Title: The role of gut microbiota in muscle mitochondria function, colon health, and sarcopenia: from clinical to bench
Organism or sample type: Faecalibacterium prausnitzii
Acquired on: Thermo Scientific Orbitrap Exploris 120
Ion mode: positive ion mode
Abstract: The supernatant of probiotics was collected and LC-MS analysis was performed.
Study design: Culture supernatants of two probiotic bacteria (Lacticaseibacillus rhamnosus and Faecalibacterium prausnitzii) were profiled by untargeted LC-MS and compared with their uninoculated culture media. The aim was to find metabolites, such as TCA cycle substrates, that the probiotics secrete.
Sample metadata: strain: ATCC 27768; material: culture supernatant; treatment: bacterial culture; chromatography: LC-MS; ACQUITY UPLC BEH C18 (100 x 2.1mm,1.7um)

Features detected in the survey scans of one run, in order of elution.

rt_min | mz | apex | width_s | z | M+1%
4.38 | 809.4 | 5.1e5 | 4 | - | -
4.38 | 549.2 | 5.1e5 | 5 | - | -
4.38 | 257.7 | 3.9e5 | 3 | - | -
4.38 | 470.2 | 3.6e5 | 4 | - | -
4.38 | 722.8 | 3.0e5 | 4 | - | -
4.38 | 385.7 | 3.0e5 | 3 | - | -
4.38 | 528.8 | 2.5e5 | 6 | - | -
4.39 | 219.1 | 2.0e6 | 3 | 1 | 14
4.39 | 284.2 | 1.5e6 | 5 | - | -
4.39 | 319.2 | 9.8e5 | 7 | 1 | 34
4.39 | 456.2 | 7.2e5 | 3 | - | -
4.39 | 543.2 | 6.9e5 | 4 | - | -
4.39 | 328.1 | 6.9e5 | 20 | - | -
4.39 | 360.1 | 6.4e5 | 5 | - | -
4.39 | 443.3 | 6.3e5 | 4 | - | -
4.39 | 340.1 | 6.2e5 | 3 | - | -
4.39 | 782.3 | 5.5e5 | 4 | 1 | 38
4.39 | 713.4 | 5.4e5 | 3 | 1 | 26
4.39 | 178.1 | 4.9e5 | 10 | - | -
4.39 | 769.4 | 4.3e5 | 5 | - | -
4.39 | 436.7 | 3.9e5 | 4 | - | -
4.39 | 713.9 | 3.7e5 | 3 | - | -
4.39 | 450.1 | 3.2e5 | 3 | - | -
4.39 | 791.4 | 2.9e5 | 5 | 1 | 55
4.39 | 791.9 | 2.9e5 | 4 | - | -
4.39 | 577.8 | 2.9e5 | 4 | - | -
4.39 | 421.2 | 2.7e5 | 7 | - | -
4.39 | 556.3 | 2.3e5 | 4 | - | -
4.41 | 293.1 | 2.3e6 | 9 | - | -
4.41 | 235.1 | 1.6e6 | 20 | - | -
4.41 | 647.3 | 1.1e6 | 3 | 1 | 34
4.41 | 420.7 | 7.5e5 | 7 | 1 | 15
4.41 | 192.1 | 6.5e5 | 10 | - | -
4.41 | 627.2 | 5.6e5 | 3 | - | -
4.41 | 492.2 | 3.8e5 | 7 | - | -
4.41 | 414.9 | 3.0e5 | 3 | - | -
4.41 | 268.1 | 2.4e5 | 13 | - | -
4.41 | 760.3 | 2.3e5 | 3 | 1 | 42
4.42 | 294.2 | 2.1e6 | 26 | 1 | 13
4.42 | 431.2 | 1.8e6 | 3 | - | -
